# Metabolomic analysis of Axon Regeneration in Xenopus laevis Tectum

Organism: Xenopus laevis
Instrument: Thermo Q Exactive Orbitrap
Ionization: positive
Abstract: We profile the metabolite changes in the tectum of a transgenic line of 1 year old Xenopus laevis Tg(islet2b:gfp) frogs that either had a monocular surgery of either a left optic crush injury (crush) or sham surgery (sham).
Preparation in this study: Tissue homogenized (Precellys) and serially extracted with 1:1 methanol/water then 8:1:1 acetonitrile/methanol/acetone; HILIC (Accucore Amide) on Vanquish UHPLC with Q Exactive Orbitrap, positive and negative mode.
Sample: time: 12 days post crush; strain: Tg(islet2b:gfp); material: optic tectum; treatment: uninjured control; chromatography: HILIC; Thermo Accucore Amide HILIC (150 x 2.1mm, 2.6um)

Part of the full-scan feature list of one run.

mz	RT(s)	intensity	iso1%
338.2596	177	3.7e5	-
210.1344	177	3.6e5	-
261.1300	177	3.6e5	-
654.3956	177	3.6e5	-
273.1662	177	3.6e5	-
240.1798	177	3.5e5	-
308.2421	177	3.4e5	-
285.3270	177	3.4e5	23
111.0917	177	3.3e5	-
610.3694	177	3.3e5	-
305.1559	177	3.3e5	-
764.5203	177	3.3e5	63
177.0878	177	3.3e5	-
195.1486	177	3.3e5	-
213.1379	177	3.1e5	-
340.3925	177	3.1e5	-
200.2366	177	3.1e5	-
608.3829	177	2.9e5	20
138.0425	177	2.9e5	-
196.2054	177	2.9e5	-
251.1845	177	2.9e5	-
452.2660	177	2.9e5	-
97.0762	177	2.8e5	-
118.1225	177	2.8e5	-
444.3305	177	2.8e5	-
774.5403	177	2.7e5	47
115.1229	177	2.7e5	-
155.1174	177	2.7e5	-
388.2401	177	2.6e5	-
252.1434	177	2.6e5	-
208.1173	177	2.6e5	-
635.3646	177	2.5e5	-
242.2833	177	2.4e5	-
71.0820	177	2.4e5	-
217.1040	177	2.4e5	-
198.0971	177	2.3e5	-
127.1228	177	2.3e5	-
698.4218	177	2.3e5	-
376.3560	177	2.3e5	-
792.5513	177	2.3e5	78
101.1075	177	2.3e5	-
250.1037	177	2.2e5	-
203.1748	177	2.2e5	-
268.2107	177	2.2e5	-
114.1277	177	2.2e5	-
82.0530	177	2.2e5	-
790.5352	177	2.2e5	47
342.3354	177	2.1e5	-
522.3172	177	2.1e5	-
599.3876	177	2.1e5	-
812.5198	177	2.1e5	-
180.0584	177	2.1e5	-
91.0544	177	2.0e5	-
349.1819	177	2.0e5	-
393.2080	177	2.0e5	-
328.2316	177	2.0e5	-
340.3196	177	2.0e5	-
250.2004	177	1.9e5	-
750.5406	177	1.9e5	-
195.1222	177	1.9e5	-
362.2465	177	1.9e5	-
231.2505	177	1.9e5	-
193.1330	177	1.9e5	-
222.1693	177	1.8e5	-
132.1017	177	1.8e5	-
334.2858	177	1.8e5	-
314.3404	177	1.8e5	-
345.1798	177	1.7e5	-
362.3040	177	1.7e5	-
321.1298	177	1.6e5	-
460.2675	177	1.6e5	-
453.2079	177	1.6e5	-
414.3351	177	1.6e5	-
158.1535	177	1.6e5	-
214.2523	177	1.5e5	-
752.5125	177	1.5e5	-
378.2413	177	1.5e5	-
296.2422	177	1.5e5	-
124.0867	177	1.4e5	-
365.1558	177	1.4e5	-
748.5248	177	1.4e5	-
239.1480	177	1.4e5	-
90.0916	177	1.4e5	-
131.1621	177	1.4e5	-
296.2936	177	1.3e5	-
738.5037	177	1.2e5	-
840.5637	177	1.2e5	-
400.3043	177	1.2e5	-
789.3755	177	1.1e5	-
408.2435	177	1.1e5	-
394.3219	177	1.1e5	-
368.2879	177	1.1e5	-
631.2985	177	1.1e5	-
372.2578	177	1.1e5	-
282.3145	183	6.4e5	-
79.9901	183	5.0e5	-
348.3248	183	3.4e5	-
305.1560	183	3.4e5	-
352.1812	183	3.4e5	-
368.4237	183	3.3e5	-
261.1300	183	2.5e5	-
320.2936	183	2.2e5	-
365.1560	183	2.1e5	-
213.1379	183	2.0e5	-
321.1298	183	1.9e5	-
508.3321	183	1.8e5	-
597.3376	183	1.7e5	-
277.1131	183	1.7e5	-
349.1819	183	1.5e5	-
522.3175	183	1.5e5	-
231.2505	183	1.4e5	-
208.1173	183	1.4e5	-
553.3118	183	1.4e5	-
509.2858	183	1.3e5	-
116.1070	183	1.3e5	-
234.2038	183	1.3e5	-
306.3054	183	1.2e5	-
272.2938	183	1.1e5	-
131.1621	183	1.1e5	-
654.3953	183	1.1e5	-
214.2522	183	1.0e5	-
87.0920	184	6.0e5	-
81.0451	184	3.4e5	-
106.0863	184	1.3e5	-
87.7073	184	1.1e5	-
808.5750	184	1.1e5	-
114.0662	186	1.1e6	-
130.1588	186	1.1e6	-
146.1172	186	8.8e5	-
217.1040	186	2.6e5	-
250.1039	186	2.2e5	-
179.1537	186	2.0e5	-
346.2212	186	1.3e5	-
195.1221	186	1.2e5	-
193.1330	186	1.2e5	-
210.1346	186	1.1e5	-
165.1382	186	1.1e5	-
453.2082	186	1.1e5	-
113.1073	187	1.1e6	-
348.2091	187	6.2e5	-
81.0452	187	5.4e5	-
272.1847	187	5.3e5	16
102.1279	187	4.9e5	-
878.5664	187	3.8e5	58
139.1226	187	3.3e5	-
182.1898	187	3.2e5	-
280.0958	187	2.5e5	-
196.2054	187	2.1e5	-
852.5512	187	2.0e5	-
312.3613	187	1.7e5	-
114.1277	187	1.5e5	-
132.1016	187	1.4e5	-
240.1797	187	1.3e5	-
155.1174	187	1.2e5	-
378.1968	187	1.1e5	-
167.1538	190	7.9e5	10
790.6040	190	2.4e5	42
864.6193	190	1.1e5	-
88.1124	191	1.1e6	-
105.1105	191	1.0e6	-
195.1487	191	8.6e5	11
209.1642	191	8.1e5	12
81.0451	191	7.8e5	-
229.1328	191	6.1e5	-
324.1500	191	4.9e5	25
316.2108	191	4.7e5	-
69.0453	191	4.5e5	-
214.1809	191	4.3e5	-
348.3249	191	4.3e5	-
432.2789	191	4.1e5	-
102.0551	191	3.7e5	-
532.3826	191	3.3e5	-
186.1483	191	3.3e5	-
184.1706	191	3.3e5	-
205.0788	191	2.9e5	-
284.3392	191	2.7e5	-
111.0917	191	2.7e5	-
97.0763	191	2.5e5	-
270.2783	191	2.4e5	-
275.1380	191	2.3e5	-
277.1131	191	2.0e5	-
101.1075	191	2.0e5	-
298.3457	191	1.9e5	-
338.2597	191	1.9e5	-
610.3696	191	1.8e5	-
170.1549	191	1.8e5	-
316.3200	191	1.8e5	24
342.3355	191	1.7e5	-
855.5701	191	1.7e5	22
103.0949	191	1.7e5	-
444.3303	191	1.6e5	-
347.3125	191	1.6e5	-
698.4218	191	1.5e5	-
621.4383	191	1.5e5	-
296.2937	191	1.4e5	-
283.3181	191	1.4e5	-
315.3076	191	1.4e5	-
116.1069	191	1.4e5	-
153.1382	191	1.3e5	-
577.4123	191	1.2e5	-
188.1639	191	1.2e5	-
631.2988	191	1.1e5	-
414.3351	191	1.1e5	-
180.0585	191	1.1e5	-
709.4903	191	1.1e5	-
121.0161	191	1.0e5	-
79.9901	194	2.1e5	-
780.5512	195	9.6e5	50
782.5675	195	7.6e5	53
804.5510	195	5.7e5	45
832.5823	195	5.4e5	59
854.5666	195	2.2e5	-
778.5355	195	2.2e5	51
834.5993	195	2.0e5	62
792.5880	195	1.9e5	41
818.6032	195	1.5e5	41
89.6175	195	1.2e5	-
304.2987	204	9.1e5	24
256.2989	204	8.7e5	19
298.3093	204	7.8e5	19
105.0424	204	7.2e5	4
300.3250	204	5.3e5	22
102.0915	204	4.6e5	-
243.1484	204	3.3e5	17
209.1642	204	2.7e5	13
214.1809	204	2.7e5	10
360.3611	204	2.6e5	25
318.2910	204	2.2e5	21
146.1171	204	2.0e5	-
79.9901	204	1.9e5	-
186.1481	204	1.7e5	11
233.2004	204	1.5e5	-
282.3146	204	1.4e5	-
105.1105	204	1.2e5	-
346.3091	204	1.2e5	27
88.1124	204	1.1e5	-
275.1380	204	1.0e5	-
200.1653	205	1.0e6	6
271.2734	205	2.7e5	-
314.3041	205	1.9e5	20
790.6039	205	1.4e5	50
258.2782	205	1.4e5	-
186.1481	210	1.5e5	-
304.2986	213	1.1e6	22
248.2211	213	1.0e6	14
256.2988	213	9.9e5	21
298.3092	213	9.7e5	20
105.0423	213	9.4e5	5
195.1485	213	8.1e5	-
300.3249	213	6.4e5	-
102.0914	213	6.1e5	-
229.1327	213	3.5e5	-
209.1641	213	3.4e5	16
243.1483	213	3.4e5	-
79.9901	213	3.4e5	-
360.3609	213	3.3e5	23
214.1808	213	3.2e5	10
746.6031	213	2.9e5	46
734.5569	213	2.8e5	-
299.3045	213	2.5e5	24
731.5387	213	2.5e5	-
318.2909	213	2.5e5	16
259.1431	213	2.5e5	-
285.2889	213	2.3e5	-
314.3040	213	2.2e5	24
313.3200	213	2.0e5	18
282.3144	213	1.9e5	-
227.1204	213	1.6e5	-
202.1794	213	1.5e5	-
228.2678	213	1.4e5	-
233.2004	213	1.4e5	19
88.1123	213	1.4e5	-
316.3197	213	1.3e5	-
346.3090	213	1.3e5	-
576.4083	213	1.2e5	-
735.5713	213	1.2e5	-
620.4344	213	1.2e5	-
716.5562	213	1.1e5	-
275.1379	213	1.1e5	-
378.1965	213	1.1e5	-
342.3352	213	1.1e5	-
84.5082	213	1.1e5	-
432.2786	213	1.1e5	-
532.3823	213	1.1e5	-
102.1278	214	1.0e6	-
298.3092	218	1.1e6	20
300.3248	218	8.2e5	19
181.1328	218	5.7e5	-
130.1587	218	5.0e5	10
88.1124	218	4.6e5	-
271.2732	218	4.4e5	15
243.1483	218	4.4e5	-
210.1481	218	4.0e5	-
214.1808	218	3.9e5	-
229.1327	218	3.8e5	15
360.3609	218	3.7e5	32
209.1641	218	3.6e5	-
259.1431	218	3.5e5	18
318.2909	218	3.4e5	-
139.1225	218	3.3e5	-
245.1275	218	3.0e5	-
314.3040	218	2.8e5	18
79.9901	218	2.7e5	-
213.1048	218	2.6e5	-
105.1104	218	2.6e5	-
809.5865	218	2.1e5	-
101.1075	218	2.1e5	-
228.2677	218	1.9e5	-
282.3144	218	1.8e5	-
186.1480	218	1.8e5	-
316.3197	218	1.6e5	24
233.2004	218	1.5e5	-
258.2781	218	1.4e5	-
664.4604	218	1.3e5	-
178.1332	218	1.3e5	-
346.3089	218	1.3e5	-
275.1378	218	1.3e5	-
342.3352	218	1.1e5	-
136.0613	222	1.1e6	6
182.1030	222	9.0e5	8
236.1497	222	3.7e5	10
72.0812	222	1.8e5	-
807.5696	223	1.0e6	-
279.0921	223	9.5e5	-
154.0717	223	9.3e5	-
758.5666	223	9.1e5	51
780.5509	223	8.8e5	51
782.5671	223	7.1e5	48
113.1072	223	6.0e5	-
730.5353	223	6.0e5	-
178.0717	223	4.9e5	10
114.0661	223	3.7e5	-
832.5818	223	3.6e5	56
171.1485	223	3.2e5	-
464.3118	223	3.0e5	-
285.2889	223	2.7e5	-
786.5981	223	2.3e5	43
704.5196	223	2.3e5	37
805.5541	223	2.2e5	-
324.1498	223	2.1e5	-
718.5718	223	2.0e5	39
81.3936	223	2.0e5	-
778.5351	223	1.9e5	69
706.5358	223	1.9e5	69
481.3097	223	1.5e5	-
316.2106	223	1.5e5	-
378.1965	223	1.4e5	37
84.5081	223	1.2e5	-
756.5510	223	1.2e5	45
854.5661	223	1.2e5	61
348.2090	223	1.1e5	-
84.0577	224	7.0e5	-
127.0863	224	3.6e5	-
746.6030	224	3.4e5	54
126.1274	224	3.1e5	-
734.5674	224	2.7e5	-
155.1173	224	2.5e5	-
69.0452	224	2.3e5	-
313.3200	224	2.1e5	-
478.2910	224	1.9e5	-
230.1757	224	1.8e5	-
388.2524	224	1.7e5	-
576.4083	224	1.5e5	-
744.5872	224	1.5e5	44
282.3144	224	1.3e5	-
147.1204	224	1.2e5	-
547.3567	224	1.1e5	-
320.2880	224	1.1e5	-
502.2829	224	1.1e5	-
82.0484	225	5.0e5	-
808.5814	226	2.0e5	-
504.3064	226	1.1e5	-
570.3532	227	6.9e5	34
480.3065	227	6.8e5	-
880.5087	227	6.4e5	56
528.3066	227	4.8e5	27
184.0726	227	3.6e5	-
482.3220	227	3.4e5	31
454.2909	227	3.2e5	23
525.3723	227	2.4e5	-
143.1174	227	2.4e5	-
452.2752	227	2.2e5	35
142.1415	227	1.8e5	-
572.3689	227	1.5e5	37
530.3221	227	1.5e5	-
83.0529	227	1.3e5	-
735.5708	227	1.3e5	-
225.1589	227	1.2e5	-
84.0577	229	6.7e5	-
138.1215	229	2.9e5	-
122.0809	229	1.8e5	-
148.0963	229	1.5e5	-
546.3532	230	2.3e5	-
72.0812	231	5.1e5	-
167.1537	232	1.8e5	-
989.6521	234	1.1e5	-
83.0561	235	1.8e5	-
136.0613	236	9.5e5	-
152.0561	236	5.2e5	-
205.0786	236	2.3e5	-
